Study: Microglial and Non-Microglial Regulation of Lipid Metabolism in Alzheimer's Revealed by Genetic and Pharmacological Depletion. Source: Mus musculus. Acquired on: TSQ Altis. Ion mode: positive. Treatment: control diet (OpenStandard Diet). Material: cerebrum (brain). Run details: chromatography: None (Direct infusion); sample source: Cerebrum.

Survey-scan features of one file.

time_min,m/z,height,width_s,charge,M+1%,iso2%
0.05,883.7,4.8e5,4,-,-,-
0.07,593.1,4.0e5,6,-,-,-
0.07,729.9,2.0e5,8,-,-,-
0.08,957.8,4.6e5,4,-,-,-
0.10,616.5,9.8e5,6,-,-,-
0.10,639.3,4.7e5,5,1,43,-
0.12,755.6,1.4e6,4,-,-,-
0.12,712.5,7.0e5,6,-,-,-
0.13,871.7,1.9e5,13,-,-,-
0.15,905.7,4.4e5,4,1,88,-
0.15,904.9,2.0e5,4,-,-,-
0.17,850.6,6.6e5,5,-,-,-
0.17,778.5,4.7e5,13,-,-,-
0.17,711.2,4.1e5,8,-,-,-
0.17,977.8,3.5e5,5,1,51,-
0.17,852.9,2.3e5,5,-,-,-
0.17,691.1,2.3e5,7,-,-,-
0.18,598.5,6.6e5,4,-,-,-
0.18,885.1,5.5e5,6,-,-,-
0.18,859.7,4.8e5,5,-,-,-
0.18,636.4,3.9e5,5,-,-,-
0.18,514.4,2.5e5,13,-,-,-
0.18,884.3,1.9e5,16,-,-,-
0.20,722.5,1.2e6,4,-,-,-
0.20,564.3,4.9e5,3,-,-,-
0.22,699.6,5.1e5,5,-,-,-
0.22,648.0,2.1e5,13,-,-,-
0.22,714.7,2.0e5,15,-,-,-
0.23,641.1,3.9e5,8,-,-,-
0.23,972.3,2.8e5,11,1,73,-
0.23,595.6,2.4e5,20,-,-,-
0.25,943.6,4.2e5,5,-,-,-
0.25,942.6,3.0e5,7,-,-,-
0.25,947.8,2.0e5,13,-,-,-
0.27,535.0,4.1e5,13,-,-,-
0.27,976.0,1.9e5,7,-,-,-
0.28,710.0,2.3e5,15,-,-,-
0.28,507.8,2.1e5,9,-,-,-
0.30,599.8,3.4e5,7,-,-,-
0.30,563.8,1.9e5,6,-,-,-
